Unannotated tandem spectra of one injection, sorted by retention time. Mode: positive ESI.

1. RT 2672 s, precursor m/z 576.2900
#1 576.2913	16
#2 532.2598	8
#3 531.2558	20
#4 491.2261	4
#5 382.2100	5
#6 381.2056	15
#7 353.2120	4
#8 337.1789	5
#9 307.1686	6
#10 255.2316	5
#11 249.9922	8
#12 228.2039	18
#13 227.2004	100
#14 200.1726	14
#15 199.1693	90
#16 175.1329	9
#17 157.1223	5
#18 149.0234	6

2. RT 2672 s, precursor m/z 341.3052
#1 341.3040	8
#2 123.1171	9
#3 121.1013	6
#4 111.1171	8
#5 109.1014	17
#6 97.1016	19
#7 95.0860	37
#8 89.0603	9
#9 85.1018	39
#10 83.0861	25
#11 81.0705	27
#12 72.0895	5
#13 71.0863	63
#14 69.0706	100
#15 67.0550	12
#16 57.0707	67
#17 57.0343	16
#18 55.0551	8

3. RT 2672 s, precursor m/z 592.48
#1 531.2561	6
#2 355.0696	2
#3 285.0092	4
#4 255.2316	6
#5 233.1743	2
#6 228.2038	16
#7 227.2003	100
#8 200.1726	12
#9 199.1692	91
#10 175.1329	4
#11 171.1380	4
#12 157.1224	2

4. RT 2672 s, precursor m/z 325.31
#1 215.0701	8
#2 174.9921	12
#3 137.0233	4
#4 135.1169	2
#5 109.1015	3
#6 98.9846	100
#7 97.1017	4
#8 95.0861	4
#9 89.0603	3
#10 85.1018	2
#11 83.0861	4
#12 81.0705	3
#13 71.0863	3
#14 69.0706	23

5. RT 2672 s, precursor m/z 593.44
#1 532.2591	3
#2 531.2555	8
#3 355.0690	3
#4 299.0615	3
#5 285.0093	7
#6 255.2314	6
#7 239.0948	2
#8 228.2038	18
#9 227.2004	100
#10 200.1726	15
#11 199.1692	90
#12 175.1329	5
#13 171.1381	4
#14 149.0234	2

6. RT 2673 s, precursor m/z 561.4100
#1 559.4532	5
#2 461.1277	6
#3 431.2342	10
#4 413.2660	100
#5 368.1813	8
#6 367.6778	9
#7 307.2619	5
#8 301.1407	19
#9 264.0650	5
#10 234.1779	5
#11 233.1746	17
#12 176.1360	5
#13 175.1329	48
#14 175.0757	7
#15 173.0785	19
#16 173.0600	5
#17 171.0992	14
#18 157.1223	19

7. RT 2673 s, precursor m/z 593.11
#1 532.2607	2
#2 531.2562	6
#3 355.0699	2
#4 285.0095	5
#5 255.2316	6
#6 228.2038	18
#7 227.2005	100
#8 200.1726	13
#9 199.1693	91
#10 175.1330	5
#11 171.1378	5

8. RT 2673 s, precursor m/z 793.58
#1 531.2560	7
#2 437.3247	6
#3 413.2694	6
#4 363.9398	16
#5 308.2673	6
#6 307.2625	24
#7 299.0610	12
#8 291.2149	10
#9 255.2316	20
#10 233.1745	45
#11 227.2005	16
#12 197.1532	11
#13 184.0733	24
#14 176.1365	9
#15 175.1329	100
#16 173.1173	6
#17 173.0597	7
#18 167.0339	24

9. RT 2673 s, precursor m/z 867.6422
#1 256.2359	2
#2 255.2318	12
#3 228.2039	15
#4 227.2005	100
#5 200.1723	2
#6 199.1693	14
#7 117.0912	3
#8 95.0861	3
#9 89.0604	3
#10 87.0447	2
#11 71.0862	2

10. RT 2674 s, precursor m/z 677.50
#1 675.3359	17
#2 532.2610	10
#3 531.2551	24
#4 501.1567	11
#5 447.2914	10
#6 393.2976	11
#7 367.2688	15
#8 341.3042	11
#9 309.2275	14
#10 307.2625	35
#11 291.2133	22
#12 288.2890	31
#13 251.1839	12
#14 234.1779	12
#15 233.1746	100
#16 228.2035	18
#17 227.2003	88
#18 213.1848	62

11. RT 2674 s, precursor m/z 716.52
#1 679.4595	2
#2 425.3094	2
#3 367.2679	3
#4 359.0290	2
#5 355.0687	2
#6 343.1923	5
#7 342.1953	3
#8 341.3044	17
#9 309.2267	3
#10 307.2634	7
#11 299.0619	3
#12 291.2158	5
#13 267.2682	4
#14 251.1853	3
#15 234.1776	2
#16 233.1747	20
#17 228.2038	16
#18 227.2004	100

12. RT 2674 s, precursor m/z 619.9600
#1 495.8337	7
#2 307.2622	5
#3 291.2163	4
#4 256.2350	21
#5 255.2315	100
#6 234.1782	4
#7 233.1739	17
#8 227.2002	21
#9 199.1691	15
#10 176.1359	5
#11 175.1328	45
#12 172.1409	8
#13 171.1378	77
#14 159.1378	4
#15 157.1222	19
#16 149.0234	11
#17 148.0249	7
#18 133.0860	10

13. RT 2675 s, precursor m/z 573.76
#1 531.2565	6
#2 381.2059	5
#3 353.2122	2
#4 307.1686	6
#5 255.2317	11
#6 241.1225	2
#7 233.1746	5
#8 228.2038	2
#9 227.2005	100
#10 199.1693	89
#11 175.1330	12
#12 171.1379	7
#13 157.1224	5
#14 133.0862	2

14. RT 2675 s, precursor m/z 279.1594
#1 226.8935	3
#2 219.0476	2
#3 197.0107	2
#4 180.0026	5
#5 179.0002	75
#6 177.0050	4
#7 160.9896	37
#8 150.0267	9
#9 149.0234	100
#10 136.9533	29
#11 118.9429	42
#12 116.9477	2
#13 95.0861	3
#14 90.9483	5
#15 81.0705	2
#16 72.9378	3
#17 71.0863	3
#18 57.0708	16

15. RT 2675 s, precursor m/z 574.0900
#1 531.2562	13
#2 519.2598	3
#3 491.2260	3
#4 381.2058	10
#5 353.2116	4
#6 337.1798	2
#7 335.1635	2
#8 307.1691	6
#9 255.2316	11
#10 233.1744	3
#11 228.2039	11
#12 227.2005	100
#13 200.1726	9
#14 199.1693	87
#15 175.1330	9
#16 171.1381	8
#17 157.1224	4
#18 149.0234	3

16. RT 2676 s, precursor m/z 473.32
#1 418.2587	3
#2 417.2550	11
#3 411.3620	40
#4 363.1994	3
#5 362.1959	25
#6 361.1925	100
#7 357.2087	2
#8 306.1333	6
#9 305.1299	29
#10 249.0673	5
#11 117.0913	5
#12 115.0758	3
#13 99.0810	2

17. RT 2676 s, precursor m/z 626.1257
#1 531.2585	5
#2 383.8851	3
#3 359.0279	9
#4 355.0695	21
#5 307.2638	3
#6 299.0614	10
#7 285.0092	14
#8 283.2621	3
#9 233.1745	10
#10 227.2003	100
#11 225.0426	4
#12 223.0636	7
#13 176.1360	3
#14 175.1328	24
#15 167.0339	3
#16 157.1222	9
#17 149.0232	22
#18 133.0861	5

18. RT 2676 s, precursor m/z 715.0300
#1 359.0276	3
#2 343.1938	7
#3 342.1965	6
#4 341.3057	3
#5 307.2627	7
#6 299.0616	3
#7 291.2161	3
#8 283.2636	3
#9 233.1747	14
#10 228.2039	14
#11 227.2005	100
#12 176.1362	4
#13 175.1330	35
#14 167.0341	6
#15 159.1378	4
#16 157.1224	14
#17 150.0267	3
#18 149.0233	47

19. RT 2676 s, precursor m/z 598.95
#1 597.4338	100
#2 553.2391	4
#3 487.2994	4
#4 364.2475	5
#5 344.9782	4
#6 301.0584	8
#7 300.0627	10
#8 299.0612	18
#9 255.2317	15
#10 233.1744	15
#11 228.2039	4
#12 227.2005	28
#13 176.1364	4
#14 175.1329	35
#15 167.0558	5
#16 157.1224	17
#17 149.0234	22
#18 133.0860	9

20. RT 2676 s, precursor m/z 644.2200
#1 642.4670	13
#2 641.4589	9
#3 413.2661	7
#4 307.2620	16
#5 299.0619	6
#6 291.2165	8
#7 284.2940	10
#8 264.0652	7
#9 255.2315	24
#10 235.1324	12
#11 233.1747	40
#12 227.2008	27
#13 176.1362	11
#14 175.1330	100
#15 159.1382	11
#16 157.1224	43
#17 149.0233	21
#18 133.0861	23

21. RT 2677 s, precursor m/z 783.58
#1 414.2697	13
#2 413.2662	48
#3 395.3071	4
#4 394.3006	25
#5 393.2974	100
#6 361.1930	4
#7 307.2631	7
#8 301.1412	11
#9 283.2630	3
#10 281.1718	4
#11 269.2480	2
#12 233.1749	8
#13 227.2006	6
#14 175.1330	18
#15 171.1383	3

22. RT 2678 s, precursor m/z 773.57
#1 415.2712	7
#2 414.2694	41
#3 413.2661	100
#4 361.2027	4
#5 343.1928	9
#6 341.3044	5
#7 324.1746	5
#8 322.1598	5
#9 308.2660	4
#10 307.2628	15
#11 302.1451	7
#12 301.1409	29
#13 233.1748	13
#14 227.2002	4
#15 189.0159	4
#16 184.0731	11
#17 175.1329	32
#18 167.0340	4

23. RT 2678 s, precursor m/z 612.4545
#1 357.0677	5
#2 356.0706	7
#3 355.0697	15
#4 300.0623	6
#5 299.0614	12
#6 287.0071	4
#7 286.0101	6
#8 285.0095	17
#9 239.0947	5
#10 233.1745	12
#11 228.2038	12
#12 227.2005	100
#13 225.0427	4
#14 223.0632	4
#15 175.1330	28
#16 157.1224	12
#17 149.0234	9
#18 133.0861	8

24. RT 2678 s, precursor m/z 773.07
#1 415.2729	5
#2 414.2693	35
#3 413.2662	100
#4 343.1927	6
#5 341.3050	5
#6 324.1752	4
#7 322.1581	4
#8 308.2668	3
#9 307.2629	11
#10 302.1447	6
#11 301.1408	28
#12 233.1747	10
#13 227.2001	3
#14 189.0161	5
#15 184.0735	7
#16 175.1331	21
#17 171.0056	3
#18 167.0342	3

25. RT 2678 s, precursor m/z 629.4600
#1 360.0292	3
#2 359.0281	8
#3 357.0688	5
#4 356.0703	6
#5 355.0698	18
#6 300.0617	3
#7 299.0617	10
#8 286.0088	4
#9 285.0095	14
#10 233.1744	6
#11 228.2039	18
#12 227.2005	100
#13 225.0431	6
#14 223.0633	8
#15 175.1329	14
#16 157.1224	7
#17 149.0234	18
#18 133.0860	4

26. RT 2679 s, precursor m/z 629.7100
#1 359.0277	8
#2 357.0668	6
#3 356.0700	7
#4 355.0694	19
#5 307.2621	3
#6 300.0612	3
#7 299.0616	10
#8 286.0099	4
#9 285.0094	14
#10 233.1747	8
#11 228.2038	19
#12 227.2004	100
#13 225.0425	5
#14 223.0634	8
#15 175.1329	18
#16 157.1224	8
#17 149.0234	16
#18 133.0859	3

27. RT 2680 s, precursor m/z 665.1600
#1 359.0280	53
#2 307.2629	15
#3 299.0616	10
#4 291.2157	10
#5 285.0092	12
#6 255.2307	12
#7 233.1744	37
#8 227.2005	26
#9 225.0426	10
#10 199.1691	14
#11 176.1363	11
#12 175.1329	100
#13 171.1377	11
#14 167.0541	10
#15 165.0370	14
#16 159.1380	9
#17 157.1223	42
#18 149.0234	27

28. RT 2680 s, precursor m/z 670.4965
#1 361.0255	5
#2 360.0287	5
#3 359.0278	9
#4 357.0688	3
#5 356.0699	5
#6 355.0696	16
#7 299.0616	13
#8 291.2161	3
#9 286.0104	4
#10 285.0094	14
#11 239.0947	4
#12 233.1745	12
#13 227.2004	100
#14 225.0428	4
#15 223.0636	4
#16 175.1329	27
#17 157.1223	10
#18 149.0233	15

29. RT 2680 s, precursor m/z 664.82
#1 359.0281	40
#2 307.2624	17
#3 299.0622	7
#4 291.2161	8
#5 285.0088	9
#6 283.2624	7
#7 255.2315	13
#8 233.1745	39
#9 227.2004	24
#10 225.0425	7
#11 199.1693	12
#12 176.1362	9
#13 175.1329	100
#14 171.1382	11
#15 165.0370	11
#16 159.1383	9
#17 157.1223	42
#18 149.0235	21

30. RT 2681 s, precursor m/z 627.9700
#1 360.0282	3
#2 359.0280	8
#3 357.0681	3
#4 356.0701	6
#5 355.0696	18
#6 300.0627	2
#7 299.0615	9
#8 286.0098	3
#9 285.0095	14
#10 233.1743	5
#11 228.2038	15
#12 227.2005	100
#13 225.0429	4
#14 223.0636	7
#15 175.1330	13
#16 157.1224	6
#17 149.0234	12
#18 133.0860	3

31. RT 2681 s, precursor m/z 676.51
#1 674.3325	9
#2 531.2554	9
#3 396.1624	7
#4 307.2630	16
#5 299.0619	6
#6 291.2140	8
#7 288.2896	6
#8 234.1779	7
#9 233.1747	44
#10 228.2040	13
#11 227.2005	52
#12 213.1849	28
#13 199.1687	6
#14 176.1363	10
#15 175.1330	100
#16 159.1381	10
#17 157.1224	41
#18 149.0234	28

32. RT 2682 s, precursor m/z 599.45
#1 597.4338	100
#2 309.2279	3
#3 307.2641	3
#4 301.0593	6
#5 300.0623	7
#6 299.0613	9
#7 256.2363	3
#8 255.2317	14
#9 233.1745	12
#10 228.2040	4
#11 227.2004	19
#12 176.1368	3
#13 175.1329	31
#14 167.0559	3
#15 159.1382	3
#16 157.1224	15
#17 149.0234	14
#18 133.0860	6

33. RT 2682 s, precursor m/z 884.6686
#1 362.1974	2
#2 256.2350	11
#3 255.2317	56
#4 228.2039	17
#5 227.2005	100
#6 200.1729	7
#7 199.1693	60
#8 117.0913	3
#9 115.0753	2
#10 113.0601	3
#11 109.1016	2
#12 95.0860	4
#13 89.0603	7
#14 87.0447	3
#15 85.1020	2
#16 81.0706	3
#17 71.0862	4

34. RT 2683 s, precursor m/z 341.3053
#1 341.3047	6
#2 257.2678	8
#3 135.1167	7
#4 123.1169	7
#5 121.1014	5
#6 111.1175	8
#7 109.1017	17
#8 97.1017	15
#9 95.0860	27
#10 89.0603	9
#11 85.1018	28
#12 83.0862	18
#13 81.0705	21
#14 71.0863	51
#15 69.0707	100
#16 67.0549	11
#17 57.0707	49
#18 57.0344	9

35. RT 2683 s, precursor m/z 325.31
#1 215.0701	3
#2 174.9922	13
#3 98.9847	100
#4 97.1017	3
#5 95.0861	3
#6 89.0603	3
#7 83.0862	3
#8 81.0705	2
#9 71.0863	2
#10 69.0706	17

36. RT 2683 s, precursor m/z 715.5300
#1 715.5344	14
#2 343.1943	4
#3 342.1969	3
#4 341.3048	6
#5 307.2629	6
#6 299.0609	3
#7 291.2162	3
#8 283.2631	3
#9 233.1746	13
#10 228.2039	13
#11 227.2006	100
#12 176.1368	3
#13 175.1330	30
#14 167.0340	6
#15 159.1381	3
#16 157.1224	12
#17 150.0269	4
#18 149.0234	46

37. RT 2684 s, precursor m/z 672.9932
#1 590.2385	3
#2 396.1629	2
#3 361.0260	2
#4 360.0287	2
#5 359.0270	3
#6 357.0688	3
#7 356.0699	5
#8 355.0694	5
#9 307.2630	8
#10 300.0620	2
#11 299.0614	5
#12 291.2166	3
#13 285.0098	3
#14 233.1747	11
#15 228.2039	18
#16 227.2005	100
#17 225.0427	2
#18 223.0630	2

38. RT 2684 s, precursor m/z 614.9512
#1 413.2668	6
#2 362.1390	5
#3 357.0678	10
#4 356.0699	7
#5 355.0690	7
#6 307.2631	10
#7 301.0589	6
#8 300.0625	6
#9 299.0616	12
#10 291.2154	6
#11 287.0073	5
#12 264.0652	5
#13 233.1746	26
#14 228.2040	24
#15 227.2005	100
#16 177.1126	4
#17 176.1365	5
#18 175.1330	57

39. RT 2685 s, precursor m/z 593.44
#1 532.2596	5
#2 531.2565	11
#3 355.0690	4
#4 299.0618	6
#5 286.0103	3
#6 285.0093	10
#7 256.2350	14
#8 255.2316	66
#9 239.0941	3
#10 228.2039	19
#11 227.2004	100
#12 200.1726	15
#13 199.1692	92
#14 175.1330	7
#15 172.1410	7
#16 171.1379	48
#17 157.1224	4
#18 149.0237	3

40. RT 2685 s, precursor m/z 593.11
#1 532.2600	3
#2 531.2556	11
#3 355.0701	4
#4 299.0608	4
#5 285.0094	7
#6 256.2350	15
#7 255.2316	78
#8 239.0946	3
#9 233.1745	3
#10 228.2037	19
#11 227.2004	100
#12 200.1726	14
#13 199.1693	96
#14 175.1330	8
#15 172.1413	7
#16 171.1379	53
#17 157.1223	3
#18 149.0232	3

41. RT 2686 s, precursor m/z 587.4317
#1 413.2666	12
#2 362.1392	10
#3 308.2676	6
#4 307.2628	30
#5 304.0984	7
#6 264.0651	8
#7 233.1746	23
#8 229.2074	8
#9 228.2039	73
#10 227.2006	100
#11 199.1689	12
#12 176.1365	7
#13 175.1331	71
#14 174.0721	6
#15 159.1378	7
#16 157.1223	27
#17 149.0233	20
#18 133.0861	19

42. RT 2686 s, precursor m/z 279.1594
#1 197.0108	2
#2 180.0026	5
#3 179.0001	77
#4 177.0049	4
#5 161.9920	2
#6 160.9895	37
#7 158.9941	2
#8 150.0266	9
#9 149.0233	100
#10 136.9532	30
#11 118.9429	42
#12 116.9476	2
#13 95.0860	3
#14 90.9482	5
#15 81.0705	2
#16 72.9378	3
#17 71.0863	3
#18 57.0707	15

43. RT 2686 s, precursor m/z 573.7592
#1 531.2555	9
#2 413.2650	4
#3 381.2060	7
#4 353.2105	2
#5 307.1689	6
#6 264.0656	2
#7 255.2316	84
#8 233.1746	7
#9 228.2038	5
#10 227.2004	100
#11 199.1693	83
#12 182.1902	3
#13 175.1329	21
#14 171.1379	56
#15 157.1223	9
#16 149.0234	5
#17 133.0860	5

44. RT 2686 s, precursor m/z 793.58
#1 534.2775	20
#2 518.2808	11
#3 517.2776	27
#4 508.2986	11
#5 507.2916	26
#6 506.2826	12
#7 478.2132	29
#8 477.2090	67
#9 449.2133	18
#10 363.9403	17
#11 307.2628	34
#12 299.0614	13
#13 255.2317	13
#14 233.1745	51
#15 227.2003	61
#16 184.0734	31
#17 175.1329	100
#18 167.0339	27

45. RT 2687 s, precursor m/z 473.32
#1 418.2585	3
#2 417.2548	9
#3 411.3618	28
#4 363.1985	3
#5 362.1956	27
#6 361.1923	100
#7 357.2080	2
#8 306.1331	5
#9 305.1297	29
#10 249.0675	4
#11 117.0912	5
#12 115.0757	3

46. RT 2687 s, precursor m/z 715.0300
#1 343.1946	3
#2 307.2630	6
#3 299.0613	3
#4 291.2161	3
#5 283.2623	3
#6 251.1846	2
#7 234.1781	3
#8 233.1746	16
#9 229.2068	3
#10 228.2038	14
#11 227.2004	100
#12 176.1363	3
#13 175.1329	34
#14 167.0339	4
#15 159.1381	3
#16 157.1224	13
#17 150.0266	3
#18 149.0233	38

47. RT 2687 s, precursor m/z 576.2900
#1 576.2908	25
#2 532.2598	11
#3 531.2559	28
#4 382.2101	10
#5 381.2057	24
#6 307.1685	9
#7 256.2350	20
#8 255.2317	100
#9 249.9923	14
#10 228.2038	17
#11 227.2004	96
#12 200.1727	11
#13 199.1693	84
#14 175.1329	18
#15 172.1413	9
#16 171.1379	73
#17 157.1223	8
#18 149.0234	7

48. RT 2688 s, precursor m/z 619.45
#1 367.2690	7
#2 362.1383	6
#3 309.2269	8
#4 307.2623	11
#5 291.2161	10
#6 264.0654	8
#7 256.2351	10
#8 255.2314	49
#9 234.1779	8
#10 233.1743	44
#11 228.2040	9
#12 227.2002	44
#13 199.1694	29
#14 199.1326	5
#15 176.1362	11
#16 175.1329	100
#17 173.1173	6
#18 171.1379	31

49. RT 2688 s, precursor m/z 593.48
#1 532.2595	4
#2 531.2568	12
#3 355.0700	7
#4 299.0615	9
#5 286.0098	3
#6 285.0095	13
#7 256.2349	19
#8 255.2316	100
#9 239.0945	4
#10 233.1743	4
#11 228.2038	15
#12 227.2004	82
#13 200.1725	11
#14 199.1692	74
#15 175.1328	10
#16 172.1413	9
#17 171.1379	71
#18 157.1224	4

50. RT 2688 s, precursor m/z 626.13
#1 531.2573	4
#2 359.0280	8
#3 355.0694	22
#4 307.2632	2
#5 299.0611	10
#6 285.0092	13
#7 283.2627	2
#8 255.2316	4
#9 233.1748	7
#10 227.2004	100
#11 225.0430	5
#12 223.0633	6
#13 175.1329	22
#14 167.0342	3
#15 159.1378	3
#16 157.1223	9
#17 149.0234	17
#18 133.0860	5

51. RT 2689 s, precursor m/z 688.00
#1 531.2558	10
#2 361.0262	15
#3 360.0288	16
#4 359.0282	33
#5 356.0699	10
#6 355.0692	14
#7 307.2627	17
#8 299.0616	21
#9 286.0095	10
#10 285.0088	20
#11 255.2317	19
#12 233.1745	42
#13 227.2003	25
#14 225.0424	13
#15 175.1329	100
#16 159.1379	11
#17 157.1223	40
#18 149.0233	75

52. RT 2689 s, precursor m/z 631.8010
#1 357.0678	14
#2 356.0697	8
#3 355.0705	8
#4 307.2631	11
#5 291.2169	9
#6 287.0059	9
#7 285.0092	12
#8 268.8913	9
#9 233.1747	44
#10 228.2038	29
#11 227.2004	47
#12 199.1692	7
#13 176.1362	10
#14 175.1329	100
#15 159.1384	9
#16 157.1224	42
#17 149.0234	50
#18 133.0860	21

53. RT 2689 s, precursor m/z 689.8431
#1 531.2543	6
#2 413.2664	8
#3 359.0282	6
#4 307.2629	12
#5 299.0617	8
#6 291.2165	11
#7 234.1783	6
#8 233.1747	44
#9 227.2005	10
#10 176.1364	10
#11 175.1330	100
#12 173.1328	6
#13 173.0595	5
#14 167.0341	9
#15 159.1380	11
#16 157.1224	37
#17 150.0268	8
#18 149.0234	72

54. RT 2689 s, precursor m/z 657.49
#1 621.4197	4
#2 563.3728	4
#3 505.3340	3
#4 447.2910	4
#5 367.2690	3
#6 307.2628	7
#7 291.2165	5
#8 251.1842	3
#9 234.1779	3
#10 233.1747	24
#11 228.2040	17
#12 227.2005	100
#13 176.1366	6
#14 175.1330	54
#15 173.1175	3
#16 159.1381	6
#17 157.1223	24
#18 149.0234	7

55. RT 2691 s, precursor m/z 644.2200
#1 642.4681	9
#2 362.1407	9
#3 307.2616	15
#4 284.2958	13
#5 255.2311	29
#6 235.1327	11
#7 233.1744	35
#8 228.2034	9
#9 227.2003	36
#10 211.2056	10
#11 176.1359	8
#12 175.1330	100
#13 171.1375	7
#14 159.1380	9
#15 157.1224	47
#16 149.0233	25
#17 135.0806	4
#18 133.0860	25

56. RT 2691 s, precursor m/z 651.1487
#1 383.8862	8
#2 355.0695	7
#3 309.2784	7
#4 307.2634	15
#5 299.0612	7
#6 291.2164	10
#7 285.0096	6
#8 251.1850	6
#9 234.1780	7
#10 233.1747	45
#11 227.2005	34
#12 176.1364	11
#13 175.1330	100
#14 171.1380	10
#15 169.0260	10
#16 159.1381	10
#17 157.1224	42
#18 149.0234	20

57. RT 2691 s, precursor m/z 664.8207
#1 359.0282	56
#2 307.2624	15
#3 299.0609	11
#4 291.2166	7
#5 285.0098	13
#6 255.2317	8
#7 233.1746	38
#8 228.2043	9
#9 227.2005	100
#10 225.0427	11
#11 199.1692	7
#12 176.1364	9
#13 175.1331	90
#14 167.0554	9
#15 165.0369	8
#16 159.1381	11
#17 157.1224	41
#18 149.0235	28

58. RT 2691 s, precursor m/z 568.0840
#1 482.8156	4
#2 481.8160	4
#3 443.8392	2
#4 427.8274	2
#5 426.8286	6
#6 425.8277	9
#7 422.8021	2
#8 409.8181	2
#9 408.8175	3
#10 407.8179	5
#11 362.1404	2
#12 233.1747	7
#13 228.2040	9
#14 227.2005	100
#15 175.1329	19
#16 157.1224	10
#17 149.0234	13
#18 133.0860	7

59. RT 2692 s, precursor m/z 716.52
#1 679.4594	3
#2 621.4167	2
#3 505.3323	2
#4 359.0279	3
#5 358.1951	2
#6 341.3052	8
#7 307.2626	7
#8 299.0616	3
#9 291.2173	3
#10 233.1747	12
#11 228.2039	16
#12 227.2006	100
#13 176.1364	3
#14 175.1330	28
#15 167.0340	5
#16 157.1224	10
#17 150.0268	4
#18 149.0234	45

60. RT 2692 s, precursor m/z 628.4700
#1 531.2549	4
#2 359.0282	8
#3 357.0676	4
#4 356.0701	6
#5 355.0696	17
#6 300.0621	3
#7 299.0616	10
#8 286.0095	3
#9 285.0097	13
#10 233.1745	5
#11 228.2040	16
#12 227.2005	100
#13 225.0425	4
#14 223.0633	7
#15 175.1329	14
#16 157.1224	6
#17 149.0234	13
#18 133.0858	4

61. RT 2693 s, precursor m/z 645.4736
#1 563.3774	7
#2 487.3211	7
#3 420.1809	4
#4 362.1393	11
#5 307.2629	17
#6 291.2162	6
#7 264.0648	12
#8 256.2348	6
#9 255.2319	8
#10 233.1748	36
#11 227.2009	17
#12 176.1363	10
#13 175.1330	100
#14 173.1324	4
#15 173.1180	6
#16 159.1380	8
#17 157.1225	46
#18 149.0235	31

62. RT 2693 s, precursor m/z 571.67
#1 513.1919	3
#2 426.7970	3
#3 413.2665	5
#4 362.1385	4
#5 307.2629	6
#6 233.1749	15
#7 228.2041	18
#8 227.2005	100
#9 182.1906	9
#10 177.1120	3
#11 176.1365	3
#12 175.1329	42
#13 167.0340	3
#14 163.1329	3
#15 159.1383	3
#16 157.1225	21
#17 149.0235	25
#18 133.0861	15

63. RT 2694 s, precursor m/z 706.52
#1 413.2650	39
#2 363.9395	35
#3 361.0261	69
#4 360.0276	41
#5 359.0276	50
#6 357.0676	78
#7 356.0705	46
#8 355.0692	58
#9 341.3047	37
#10 311.2932	38
#11 307.2629	53
#12 301.0591	40
#13 299.0608	53
#14 287.0067	41
#15 285.0093	46
#16 255.2317	60
#17 233.1745	100
#18 227.2004	56

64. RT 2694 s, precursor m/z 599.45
#1 597.4337	100
#2 357.0692	9
#3 301.0592	25
#4 300.0617	24
#5 299.0617	33
#6 291.2157	7
#7 256.2355	9
#8 255.2317	38
#9 233.1746	30
#10 228.2040	11
#11 227.2006	47
#12 176.1363	9
#13 175.1329	90
#14 167.0556	9
#15 159.1379	9
#16 157.1224	38
#17 149.0235	33
#18 133.0860	18

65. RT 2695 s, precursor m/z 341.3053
#1 341.3055	5
#2 339.3445	4
#3 135.1173	5
#4 123.1171	5
#5 111.1171	4
#6 109.1016	14
#7 97.1017	13
#8 95.0861	25
#9 89.0605	7
#10 85.1018	21
#11 83.0862	15
#12 81.0706	17
#13 71.0864	38
#14 69.0707	100
#15 67.0550	12
#16 57.0708	44
#17 57.0344	9
#18 55.0551	5

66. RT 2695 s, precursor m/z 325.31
#1 174.9922	12
#2 98.9847	100
#3 97.1018	3
#4 95.0861	3
#5 89.0603	5
#6 85.1018	2
#7 83.0862	3
#8 81.0706	2
#9 69.0707	27

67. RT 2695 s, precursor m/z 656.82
#1 621.4204	3
#2 563.3773	3
#3 447.2912	3
#4 367.2682	3
#5 309.2266	4
#6 307.2631	8
#7 299.0613	4
#8 291.2166	5
#9 251.1845	3
#10 233.1747	22
#11 228.2038	14
#12 227.2005	100
#13 176.1364	5
#14 175.1330	54
#15 173.1175	3
#16 159.1380	5
#17 157.1224	22
#18 149.0235	9

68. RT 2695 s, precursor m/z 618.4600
#1 563.3754	8
#2 362.1387	10
#3 307.2616	12
#4 291.2169	10
#5 255.2315	31
#6 233.1742	44
#7 228.2036	8
#8 227.2004	42
#9 199.1692	19
#10 176.1364	11
#11 175.1329	100
#12 173.1172	8
#13 171.1376	17
#14 159.1377	10
#15 157.1223	49
#16 149.0235	14
#17 133.0862	20
#18 130.1593	10

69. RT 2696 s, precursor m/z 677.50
#1 621.4193	6
#2 531.2579	8
#3 505.3363	6
#4 501.1586	6
#5 447.2923	6
#6 311.2939	7
#7 307.2628	18
#8 288.2899	13
#9 234.1779	6
#10 233.1747	45
#11 228.2036	8
#12 227.2006	44
#13 213.1848	33
#14 176.1364	12
#15 175.1330	100
#16 159.1379	10
#17 157.1225	39
#18 149.0235	26

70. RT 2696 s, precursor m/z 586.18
#1 362.1407	2
#2 307.2634	3
#3 233.1748	4
#4 229.2070	2
#5 228.2040	20
#6 227.2006	100
#7 199.1694	2
#8 175.1331	13
#9 157.1225	6
#10 149.0235	5
#11 133.0862	3

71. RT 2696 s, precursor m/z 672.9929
#1 415.0370	3
#2 361.0251	2
#3 360.0284	2
#4 359.0276	4
#5 357.0685	4
#6 356.0703	5
#7 355.0698	5
#8 307.2625	6
#9 300.0622	3
#10 299.0614	5
#11 291.2162	3
#12 286.0101	2
#13 285.0092	4
#14 233.1748	13
#15 228.2039	18
#16 227.2005	100
#17 225.0427	3
#18 223.0634	3

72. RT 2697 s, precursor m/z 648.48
#1 589.2401	3
#2 543.3801	4
#3 487.3216	4
#4 469.3099	3
#5 420.1812	3
#6 367.2693	3
#7 362.1378	5
#8 309.2274	4
#9 307.2629	13
#10 304.0955	4
#11 291.2172	8
#12 264.0650	4
#13 251.1856	4
#14 239.1273	4
#15 234.1772	4
#16 233.1748	30
#17 228.2039	10
#18 227.2006	100

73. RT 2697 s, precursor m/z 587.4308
#1 487.3215	7
#2 469.3078	9
#3 413.2654	10
#4 362.1394	7
#5 319.1304	6
#6 307.2630	25
#7 264.0638	9
#8 233.1741	19
#9 229.2064	13
#10 228.2041	75
#11 227.2006	100
#12 199.1693	10
#13 175.1330	59
#14 173.0598	6
#15 157.1224	27
#16 149.0235	17
#17 133.0860	16
#18 123.1174	6

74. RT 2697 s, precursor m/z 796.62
#1 228.2038	15
#2 227.2005	100
#3 175.1328	2
#4 167.0339	24

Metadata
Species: Theonella swinhoei
Mass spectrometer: Q Exactive
Preparation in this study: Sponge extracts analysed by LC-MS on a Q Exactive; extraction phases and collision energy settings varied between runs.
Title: Theonella swinhoei (white chemotype)
Repository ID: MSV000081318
